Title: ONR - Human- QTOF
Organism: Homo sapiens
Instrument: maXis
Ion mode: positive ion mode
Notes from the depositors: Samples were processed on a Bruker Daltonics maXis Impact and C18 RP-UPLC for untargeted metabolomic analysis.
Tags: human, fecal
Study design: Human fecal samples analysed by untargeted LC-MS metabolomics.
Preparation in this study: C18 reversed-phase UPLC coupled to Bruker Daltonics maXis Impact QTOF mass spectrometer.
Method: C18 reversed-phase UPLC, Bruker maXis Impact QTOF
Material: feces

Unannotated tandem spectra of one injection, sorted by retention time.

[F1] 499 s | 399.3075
97.099|4.9%; 283.263|6.6%; 311.294|100.0%; 312.297|27.6%; 399.308|76.8%

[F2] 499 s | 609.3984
80.949|4.6%; 123.081|5.7%; 216.181|5.2%; 277.214|4.7%; 283.268|6.6%; 308.128|5.0%; 509.281|16.2%; 589.487|5.0%; 606.380|7.6%; 607.361|5.4%; 607.417|9.4%; 609.399|100.0%

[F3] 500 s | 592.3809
193.129|5.5%; 385.263|5.4%; 531.260|13.1%; 532.258|6.9%; 589.396|11.3%; 589.433|17.6%; 590.430|6.5%; 592.378|100.0%

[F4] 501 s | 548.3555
298.354|6.1%; 319.115|9.0%; 357.289|7.8%; 375.173|27.1%; 376.173|9.7%; 431.234|9.3%; 451.355|8.4%; 501.289|8.5%; 507.298|9.6%; 509.282|54.9%; 510.281|15.5%; 545.346|14.2%; 545.400|20.1%; 546.358|6.5%; 548.351|100.0%

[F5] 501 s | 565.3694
282.282|6.9%; 299.304|3.6%; 309.326|4.6%; 310.312|17.0%; 562.417|7.6%; 563.346|5.1%; 563.406|5.1%; 565.370|100.0%

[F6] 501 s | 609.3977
283.264|16.5%; 509.276|9.3%; 589.262|5.1%; 606.387|10.3%; 607.411|7.8%; 607.508|5.1%; 609.399|100.0%

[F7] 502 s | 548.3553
298.349|9.1%; 357.277|20.5%; 431.236|11.8%; 509.280|38.9%; 545.340|11.1%; 545.405|42.4%; 546.347|11.1%; 546.398|26.7%; 546.490|10.9%; 548.351|100.0%

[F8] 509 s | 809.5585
307.260|4.1%; 477.288|3.9%; 806.497|3.9%; 807.501|5.6%; 809.559|100.0%

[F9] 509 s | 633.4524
519.256|5.3%; 631.423|9.9%; 633.454|100.0%

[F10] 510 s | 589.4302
137.059|2.2%; 411.365|8.3%; 412.371|4.6%; 519.259|4.6%; 520.262|2.4%; 558.016|3.5%; 586.354|2.3%; 586.411|3.4%; 587.372|3.2%; 587.550|28.0%; 589.428|100.0%

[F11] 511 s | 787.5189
123.040|3.7%; 184.075|3.3%; 721.509|4.0%; 784.488|3.6%; 785.454|5.9%; 785.547|4.0%; 787.517|100.0%

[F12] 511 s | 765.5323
135.117|6.3%; 307.264|8.8%; 762.448|4.4%; 763.462|7.8%; 765.534|100.0%

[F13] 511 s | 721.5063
133.084|2.8%; 140.069|2.9%; 307.262|15.5%; 308.297|17.2%; 309.295|4.1%; 351.175|4.0%; 719.429|7.3%; 721.508|100.0%

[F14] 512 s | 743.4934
741.422|1.7%; 741.491|1.6%; 743.491|100.0%

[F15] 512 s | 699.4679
311.294|1.1%; 419.237|1.0%; 641.360|0.9%; 697.425|1.1%; 699.464|100.0%

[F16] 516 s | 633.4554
307.265|28.2%; 308.264|6.3%; 339.256|6.1%; 351.180|4.2%; 631.425|15.4%; 633.456|100.0%

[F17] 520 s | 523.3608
80.948|1.0%; 110.107|1.0%; 111.118|1.2%; 211.096|1.2%; 520.270|1.0%; 521.264|1.7%; 521.378|1.5%; 523.360|100.0%

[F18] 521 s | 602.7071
133.086|2.7%; 144.078|3.5%; 166.091|1.8%; 177.116|2.6%; 319.193|5.4%; 320.194|2.5%; 325.214|18.1%; 326.213|2.1%; 331.173|1.7%; 337.204|11.3%; 338.210|2.7%; 600.399|1.5%; 601.035|1.4%; 602.707|100.0%

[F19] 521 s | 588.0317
83.086|1.3%; 89.061|2.3%; 131.085|1.1%; 133.086|4.0%; 166.090|1.3%; 177.111|2.2%; 181.084|1.5%; 307.263|2.6%; 317.173|1.5%; 419.237|1.6%; 421.242|1.2%; 443.253|1.1%; 544.301|1.2%; 558.015|3.6%; 585.401|1.8%; 586.030|2.4%; 586.402|2.2%; 588.031|100.0%

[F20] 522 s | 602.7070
319.195|4.9%; 325.169|1.9%; 325.213|8.8%; 337.207|6.2%; 558.685|1.8%; 573.362|1.8%; 602.706|100.0%

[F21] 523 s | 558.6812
89.063|1.1%; 133.086|4.5%; 144.078|1.6%; 166.094|1.6%; 177.111|1.5%; 221.141|1.1%; 232.129|1.6%; 254.137|1.2%; 333.189|1.6%; 357.284|1.5%; 377.206|1.7%; 437.237|1.5%; 557.019|1.5%; 558.681|100.0%

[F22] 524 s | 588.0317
89.058|2.4%; 144.075|2.4%; 308.266|2.7%; 319.184|2.3%; 544.011|4.4%; 557.304|2.1%; 558.029|4.6%; 573.364|3.9%; 586.345|2.3%; 586.400|2.2%; 588.031|100.0%

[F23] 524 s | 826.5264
89.061|1.4%; 133.087|2.6%; 144.077|2.0%; 177.110|1.4%; 232.138|1.1%; 325.220|1.3%; 553.258|1.2%; 826.527|100.0%

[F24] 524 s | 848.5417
177.113|2.6%; 303.166|2.7%; 783.506|3.0%; 804.513|2.7%; 805.013|2.3%; 805.517|3.8%; 845.514|4.4%; 846.063|3.5%; 848.536|100.0%

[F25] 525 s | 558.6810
89.060|1.3%; 133.089|1.2%; 166.088|2.1%; 177.114|2.2%; 221.135|2.0%; 333.189|2.4%; 334.188|1.5%; 337.246|1.2%; 377.217|3.1%; 485.339|1.5%; 538.292|1.3%; 555.390|1.7%; 556.420|1.3%; 558.681|100.0%

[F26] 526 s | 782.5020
89.059|1.0%; 133.086|2.1%; 144.076|0.6%; 177.112|0.8%; 221.138|0.8%; 357.279|0.6%; 780.525|0.7%; 782.499|100.0%

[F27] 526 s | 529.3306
89.059|3.2%; 102.067|1.7%; 119.087|1.2%; 133.085|3.4%; 140.069|1.3%; 144.077|2.6%; 177.112|3.0%; 197.075|1.1%; 221.138|1.2%; 325.217|1.4%; 333.188|1.7%; 377.212|1.4%; 421.233|1.2%; 527.325|3.6%; 527.657|2.2%; 529.328|100.0%

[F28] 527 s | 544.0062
85.101|1.8%; 89.062|2.3%; 133.086|3.5%; 142.939|3.5%; 144.077|1.5%; 188.099|1.7%; 200.958|2.0%; 333.207|1.7%; 377.217|1.4%; 541.305|1.4%; 542.333|1.7%; 544.005|100.0%

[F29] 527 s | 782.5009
133.086|2.1%; 144.076|0.8%; 166.088|0.9%; 177.112|0.7%; 221.139|0.6%; 377.214|0.7%; 716.470|0.6%; 738.971|1.1%; 746.981|0.5%; 779.389|0.5%; 779.546|0.8%; 780.008|0.9%; 780.488|0.7%; 782.500|100.0%

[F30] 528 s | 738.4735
89.060|1.0%; 133.086|1.6%; 144.077|0.6%; 177.111|1.3%; 738.473|100.0%

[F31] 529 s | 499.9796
80.948|9.8%; 89.060|8.7%; 133.086|10.4%; 158.964|8.8%; 305.166|7.5%; 498.306|7.8%; 499.978|100.0%

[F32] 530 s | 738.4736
89.059|0.9%; 133.087|1.1%; 144.077|0.8%; 177.112|0.7%; 672.430|0.7%; 694.445|0.7%; 735.468|0.6%; 735.523|1.1%; 736.523|0.8%; 738.473|100.0%

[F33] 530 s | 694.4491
89.060|0.7%; 133.086|1.3%; 694.447|100.0%

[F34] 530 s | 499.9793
166.091|9.7%; 497.362|10.5%; 497.971|10.4%; 498.314|11.5%; 499.977|100.0%

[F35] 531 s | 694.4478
89.060|0.9%; 133.086|1.1%; 144.076|0.6%; 177.113|0.6%; 691.495|0.7%; 694.448|100.0%

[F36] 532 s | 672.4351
89.060|0.8%; 133.085|1.1%; 177.113|0.5%; 672.434|100.0%

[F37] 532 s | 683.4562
89.061|12.0%; 133.085|7.8%; 144.076|8.0%; 166.092|6.0%; 177.111|7.8%; 333.191|7.5%; 375.200|4.4%; 377.212|8.3%; 650.419|100.0%; 650.921|69.2%; 651.423|30.5%; 651.925|12.3%; 679.927|5.7%; 680.425|24.1%; 680.921|14.5%; 681.430|8.4%; 681.926|5.6%

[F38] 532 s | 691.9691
89.061|56.7%; 102.066|19.2%; 117.093|17.9%; 133.087|100.0%; 144.079|46.3%; 166.090|35.1%; 177.112|87.3%; 333.193|23.6%; 377.215|23.4%; 419.221|19.5%; 421.242|21.4%; 650.419|31.2%; 689.478|21.4%; 690.415|21.9%

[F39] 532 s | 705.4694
672.434|100.0%; 672.935|70.7%; 673.437|29.8%; 673.939|9.0%; 702.436|8.4%; 702.935|5.1%

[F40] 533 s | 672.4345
89.060|0.5%; 133.086|0.8%; 672.434|100.0%

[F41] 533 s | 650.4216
89.061|0.6%; 133.086|1.0%; 647.470|0.7%; 650.421|100.0%

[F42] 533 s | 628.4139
89.060|1.6%; 133.086|1.4%; 177.111|0.8%; 628.408|100.0%

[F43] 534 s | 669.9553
89.060|87.4%; 124.082|22.5%; 133.086|100.0%; 144.075|41.5%; 166.090|41.0%; 177.113|99.3%; 188.104|23.8%; 287.143|16.2%; 311.294|42.5%; 333.192|35.0%; 377.215|61.1%; 606.386|16.5%; 606.899|17.1%; 628.408|62.1%; 628.913|33.1%

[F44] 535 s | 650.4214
133.085|0.7%; 177.112|0.6%; 647.468|1.2%; 648.473|0.6%; 650.420|100.0%

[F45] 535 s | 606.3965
89.061|0.7%; 133.086|1.2%; 177.113|0.5%; 603.442|1.2%; 606.394|100.0%

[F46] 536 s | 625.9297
89.061|5.5%; 133.086|6.0%; 177.112|5.8%; 540.008|5.8%; 541.007|10.5%; 622.027|21.3%; 623.030|100.0%; 624.033|15.4%

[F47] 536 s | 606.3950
89.059|0.6%; 133.085|0.8%; 177.113|0.9%; 603.444|1.1%; 606.395|100.0%

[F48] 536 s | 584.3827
89.059|1.2%; 133.086|1.5%; 177.112|0.9%; 584.381|100.0%

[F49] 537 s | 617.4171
89.059|6.5%; 133.086|6.3%; 177.113|5.7%; 329.957|4.4%; 331.955|6.3%; 351.960|6.1%; 393.971|17.7%; 413.977|8.7%; 415.975|8.8%; 455.987|12.7%; 457.991|4.8%; 475.994|16.9%; 477.991|30.0%; 540.007|84.6%; 558.016|29.1%; 584.382|100.0%; 584.884|53.8%; 585.387|31.6%; 585.882|10.2%; 614.390|10.5%; 614.888|7.1%; 615.458|5.9%

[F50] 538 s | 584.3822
89.059|1.0%; 133.086|0.8%; 177.112|0.6%; 584.381|100.0%

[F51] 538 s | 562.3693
89.060|0.7%; 133.086|1.0%; 282.280|0.7%; 310.311|0.7%; 559.412|1.7%; 560.419|0.9%; 562.368|100.0%
